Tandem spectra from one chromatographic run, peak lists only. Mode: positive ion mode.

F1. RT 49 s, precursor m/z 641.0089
123.122 38
245.987 31
250.867 27
274.919 30
382.924 35
446.813 27
490.494 35
500.888 28
513.947 38
525.484 31
569.333 27
602.026 53
609.427 34
641.006 100

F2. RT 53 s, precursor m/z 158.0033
78.995 9
106.993 100
114.970 7
115.965 6
116.977 19
117.931 7
124.969 6
125.005 23
128.949 8
130.012 7
133.981 10
135.945 6
145.942 8
158.004 45

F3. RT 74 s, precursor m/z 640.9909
338.909 26
342.966 22
354.792 23
354.952 27
386.948 23
421.092 32
545.500 33
550.755 26
553.819 33
601.968 23
602.028 73
603.041 46
638.998 39
640.997 100

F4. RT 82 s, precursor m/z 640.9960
206.966 35
251.969 41
309.944 42
371.849 31
404.967 45
416.766 47
439.242 38
478.021 50
530.785 31
568.868 43
602.031 86
619.972 39
628.062 35
641.004 100

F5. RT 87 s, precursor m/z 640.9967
166.004 17
245.903 18
272.937 15
361.785 19
461.219 19
533.237 15
540.445 17
561.388 19
562.179 15
578.040 19
581.177 20
583.369 16
602.019 45
641.000 100

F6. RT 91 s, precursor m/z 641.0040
222.226 27
369.840 30
376.790 29
401.381 25
431.799 27
480.950 33
517.929 25
570.893 30
579.896 33
581.048 36
582.028 42
598.677 27
602.024 40
641.012 100

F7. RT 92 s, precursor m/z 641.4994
149.008 51
237.923 45
302.882 51
307.991 59
341.027 57
370.381 90
415.403 51
430.514 53
503.837 100
507.164 69
519.997 45
561.984 80
602.003 65
619.922 45

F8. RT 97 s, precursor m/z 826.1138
130.070 15
142.061 9
159.089 9
189.071 9
433.984 10
474.874 9
477.989 17
541.015 11
622.027 100
623.030 23
646.316 9
709.185 16
757.533 9
775.938 10

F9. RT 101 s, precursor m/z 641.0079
274.937 31
352.951 30
442.158 41
456.173 30
466.986 31
476.009 41
477.960 34
577.208 51
579.865 38
581.221 39
602.015 100
618.665 44
623.037 42
641.002 93

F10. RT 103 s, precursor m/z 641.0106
252.931 70
266.926 82
284.943 87
290.006 73
342.854 75
447.998 73
485.759 100
535.807 58
540.007 63
564.132 63
600.636 70
601.979 58
602.056 100
622.010 68

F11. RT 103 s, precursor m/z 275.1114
112.990 6
193.913 9
221.029 4
223.025 6
225.045 4
236.837 6
248.251 5
248.886 4
259.075 4
275.111 100

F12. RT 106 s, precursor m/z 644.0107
184.002 4
225.162 3
252.903 4
339.194 4
379.786 4
393.959 5
415.976 4
541.990 5
545.417 5
552.858 4
582.007 4
602.015 17
641.001 11
644.008 100

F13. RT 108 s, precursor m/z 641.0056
159.007 41
212.907 31
249.980 31
254.917 31
303.970 41
351.959 38
493.997 32
507.786 39
542.014 36
563.222 45
602.005 41
602.048 43
621.270 36
641.006 100

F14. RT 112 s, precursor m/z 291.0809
115.004 8
136.078 9
177.047 16
190.050 7
195.047 8
203.070 11
207.053 10
221.073 8
225.064 11
244.031 11
265.089 8
266.917 11
281.981 8
289.090 100

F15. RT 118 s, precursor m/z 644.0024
183.102 6
208.003 7
228.970 7
309.992 6
351.951 6
425.398 7
479.767 8
519.658 7
533.844 7
601.965 9
603.031 9
619.910 9
641.011 18
644.011 100

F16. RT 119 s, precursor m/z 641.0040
182.883 76
261.017 63
288.773 68
342.996 97
357.212 63
383.931 79
455.995 66
501.126 84
514.512 71
549.300 89
579.342 71
585.913 87
602.021 100
622.021 92

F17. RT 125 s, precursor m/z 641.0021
212.919 34
319.199 29
353.936 30
375.935 33
440.275 27
456.152 36
481.582 32
501.745 27
515.075 29
532.104 30
540.016 45
546.054 27
602.020 70
641.002 100

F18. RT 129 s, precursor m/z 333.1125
91.038 7
163.076 6
187.032 6
233.939 6
237.955 10
249.042 11
253.155 6
266.805 6
275.105 22
279.968 7
311.047 6
317.117 7
318.154 9
333.114 100

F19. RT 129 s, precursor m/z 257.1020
85.104 9
89.059 11
193.132 10
220.887 6
221.071 8
234.022 6
235.049 8
239.149 6
257.099 100

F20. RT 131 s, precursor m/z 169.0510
114.948 13
114.967 9
126.045 18
146.046 46
147.034 17
151.025 16
151.925 12
163.027 18
167.093 10
169.054 100

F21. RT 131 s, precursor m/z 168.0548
84.960 9
102.972 5
113.035 4
133.031 8
135.049 8
137.012 6
139.053 21
143.987 4
145.017 5
147.037 9
148.059 6
150.994 4
151.032 5
168.055 100

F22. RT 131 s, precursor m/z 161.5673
84.957 7
92.088 13
104.030 8
117.040 12
125.035 6
126.046 55
131.975 6
132.131 10
138.835 6
139.053 100
145.016 18
147.050 7
148.058 45
149.976 6

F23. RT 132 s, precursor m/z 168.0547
82.016 2
84.959 10
102.970 3
125.987 7
126.044 12
132.981 3
138.033 2
139.053 19
143.995 3
146.041 2
148.057 12
158.971 3
160.061 2
168.055 100

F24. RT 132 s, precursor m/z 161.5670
80.949 11
91.022 8
98.979 8
100.994 13
104.031 24
119.001 8
122.049 17
126.043 51
139.053 100
139.978 10
145.021 14
147.051 13
148.059 11
152.062 11

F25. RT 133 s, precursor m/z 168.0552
84.961 12
97.086 3
103.039 4
117.044 4
126.043 19
132.042 3
136.940 3
139.051 19
143.995 6
148.059 8
151.096 3
155.047 6
163.025 7
168.055 100

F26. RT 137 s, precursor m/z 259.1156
113.062 4
131.908 3
136.075 5
136.920 6
158.934 5
207.015 6
236.821 5
242.841 5
251.058 5
259.116 100

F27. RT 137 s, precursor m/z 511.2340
101.062 3
123.041 3
219.086 4
221.010 4
278.938 4
284.684 4
310.106 4
349.188 10
371.242 4
380.961 4
419.139 3
509.014 4
509.165 34
511.237 100

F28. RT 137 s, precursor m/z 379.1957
113.964 8
148.057 10
178.024 8
199.110 9
212.217 13
231.091 9
259.148 13
261.073 15
261.128 9
284.100 11
299.148 12
331.214 11
377.142 41
379.195 100

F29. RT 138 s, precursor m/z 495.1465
142.942 9
179.996 6
186.796 7
189.051 6
255.166 9
268.053 8
297.061 9
325.111 7
334.150 12
375.200 8
402.034 7
412.477 7
493.160 8
495.148 100

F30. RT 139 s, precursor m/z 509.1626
170.090 7
198.133 7
209.103 7
239.083 8
257.109 8
265.026 10
307.083 8
312.182 7
327.188 12
415.171 9
429.180 9
434.458 7
493.232 10
509.161 100

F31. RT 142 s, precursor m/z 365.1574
305.157 10
306.162 2
363.162 100
365.158 28

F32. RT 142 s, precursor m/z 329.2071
87.045 2
89.060 100
90.064 5
133.086 91
134.089 7
177.112 37
178.113 3
195.128 2
221.136 7
239.149 8
283.175 7
284.180 2
327.201 80
329.207 2

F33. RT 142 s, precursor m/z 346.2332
87.043 2
89.060 41
90.063 3
133.086 41
134.091 4
177.112 16
178.115 3
221.140 4
239.149 4
283.175 5
327.201 100
328.205 24
329.207 3
344.227 4

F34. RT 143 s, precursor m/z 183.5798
97.968 22
113.966 13
117.039 6
126.044 10
127.976 8
130.885 8
139.052 24
141.050 7
145.018 17
148.057 14
159.968 10
161.065 100
163.031 19
181.037 7

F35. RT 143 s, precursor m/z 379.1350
140.848 5
159.035 6
207.054 9
215.065 4
227.195 4
251.081 4
261.130 5
265.089 4
277.093 14
319.138 15
320.125 5
370.977 4
377.142 93
379.133 100

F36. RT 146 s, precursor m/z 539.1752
177.059 5
182.032 6
221.082 5
277.126 5
340.743 5
361.081 6
419.223 18
420.222 7
439.250 8
459.296 5
473.039 5
489.053 4
495.094 4
539.172 100

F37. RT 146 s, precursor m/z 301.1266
86.098 2
132.891 2
133.084 2
141.106 3
195.094 2
242.781 3
248.027 2
268.041 2
277.192 2
280.136 2
283.167 2
291.079 2
299.265 3
301.126 100

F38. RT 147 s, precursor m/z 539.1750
91.059 8
151.074 10
157.067 7
169.084 7
178.989 10
222.088 10
248.838 8
256.767 10
257.121 7
311.201 13
312.071 9
419.226 37
420.240 10
539.178 100

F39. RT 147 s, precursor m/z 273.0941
112.110 88
117.937 68
127.075 90
163.027 66
163.123 54
172.986 63
194.124 41
211.065 61
214.036 63
216.914 73
228.125 51
251.037 46
254.166 100

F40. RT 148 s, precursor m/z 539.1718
124.005 8
124.986 6
153.069 8
184.816 9
258.949 11
298.893 7
346.128 6
394.982 9
419.208 6
419.256 10
420.225 7
441.082 8
442.943 8
539.176 100

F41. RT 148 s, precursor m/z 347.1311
101.073 4
227.207 5
229.920 5
236.859 4
254.011 5
271.108 6
282.895 4
285.128 5
303.086 5
315.057 7
319.338 7
321.263 5
345.244 11
347.132 100

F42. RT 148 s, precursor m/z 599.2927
83.049 8
227.137 10
297.032 8
385.063 9
437.235 22
455.065 10
483.076 7
495.401 9
541.068 8
551.459 7
574.845 7
581.262 10
596.293 12
599.285 100

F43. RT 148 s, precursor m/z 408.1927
127.149 6
148.040 9
159.120 6
160.091 7
189.044 7
224.063 7
226.090 6
243.940 6
266.111 7
305.149 11
343.174 8
363.162 47
406.194 8
408.191 100

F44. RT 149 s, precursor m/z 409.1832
196.933 1
236.296 2
265.043 1
277.092 2
301.158 2
341.995 1
359.238 2
361.028 1
363.139 1
363.163 2
370.951 1
407.188 94
407.325 1
409.183 100

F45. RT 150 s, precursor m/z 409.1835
79.055 1
106.056 1
158.130 1
224.073 1
233.069 2
290.109 2
349.187 7
350.188 2
351.189 1
352.214 1
370.980 1
406.958 1
407.190 95
409.183 100

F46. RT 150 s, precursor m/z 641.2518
87.045 1
89.060 17
90.062 3
133.086 20
134.089 1
156.012 11
177.111 8
221.141 2
271.034 12
272.039 2
273.029 2
371.227 100
372.233 16
373.235 2

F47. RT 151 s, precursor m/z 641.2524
87.044 2
89.060 16
90.062 1
133.086 27
134.089 4
156.011 14
177.113 9
221.140 3
271.032 11
272.035 3
327.202 3
371.227 100
372.232 17
373.238 2

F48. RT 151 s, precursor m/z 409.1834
349.184 14
350.185 2
407.189 100
409.187 16

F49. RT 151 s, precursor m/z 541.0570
108.043 3
116.027 2
156.011 51
157.014 8
177.119 1
271.032 100
272.035 9
273.030 10
459.284 1

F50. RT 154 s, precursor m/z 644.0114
136.995 8
183.116 8
446.947 9
463.266 8
469.150 7
481.265 29
510.063 7
542.006 9
599.060 8
602.024 15
641.000 17
641.243 18
641.485 8
644.013 100

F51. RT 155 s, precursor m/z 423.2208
169.100 11
308.030 8
328.165 14
331.226 11
335.048 10
363.158 18
365.169 9
382.020 13
384.349 9
402.212 9
421.061 14
421.168 23
421.200 14
423.221 100

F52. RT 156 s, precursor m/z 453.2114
143.107 1
149.033 1
194.063 1
205.014 1
349.087 1
349.182 1
368.183 1
390.158 1
410.163 1
433.728 1
443.513 2
451.127 1
451.214 51
453.211 100

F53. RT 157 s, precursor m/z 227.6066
100.993 8
126.040 4
139.051 19
143.001 5
145.016 28
152.058 5
161.066 65
163.026 28
174.073 9
181.036 9
183.079 48
189.045 28
205.092 100
207.056 29

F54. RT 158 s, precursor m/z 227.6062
135.050 10
139.054 32
145.017 48
161.064 100
163.026 38
174.072 10
181.036 17
183.078 52
186.959 9
189.043 39
196.085 7
205.040 11
205.093 92
207.056 37

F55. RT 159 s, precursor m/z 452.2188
393.210 65
394.215 11
395.213 3
452.219 100

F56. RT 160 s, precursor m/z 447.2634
87.044 13
89.058 18
103.036 22
133.086 43
177.112 15
191.094 9
207.125 8
235.117 14
371.227 9
393.209 29
411.222 9
429.233 100
430.247 23
447.258 14

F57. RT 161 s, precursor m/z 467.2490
136.076 4
156.082 5
175.089 4
197.816 4
245.120 5
349.180 6
350.172 4
373.994 4
407.184 19
408.195 4
464.943 5
465.193 100
465.233 12
467.249 97

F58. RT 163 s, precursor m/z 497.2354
143.083 1
145.021 1
169.062 1
217.029 1
275.107 1
342.797 1
354.973 1
369.037 1
373.963 1
374.338 1
451.223 1
490.780 1
495.240 45
497.235 100

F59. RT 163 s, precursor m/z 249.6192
139.053 16
145.018 18
161.065 28
163.027 16
174.074 9
183.078 25
189.045 20
196.086 7
205.091 30
207.055 28
218.103 7
227.106 100
228.105 10
233.070 33

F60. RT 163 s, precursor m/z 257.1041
89.060 27
112.018 10
138.036 17
147.038 69
160.044 13
161.044 25
178.999 37
182.057 13
204.074 23
205.013 22
207.053 11
249.035 13
250.047 12
257.104 100

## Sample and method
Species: Homo sapiens
MS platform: maXis impact HD
Study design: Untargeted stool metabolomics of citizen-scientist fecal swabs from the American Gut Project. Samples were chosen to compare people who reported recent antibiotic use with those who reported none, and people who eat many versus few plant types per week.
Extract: 90% ethanol-water
Method: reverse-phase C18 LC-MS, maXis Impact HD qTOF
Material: stool (fecal swab)
Study: American Gut Phase 1 - Metabolomics
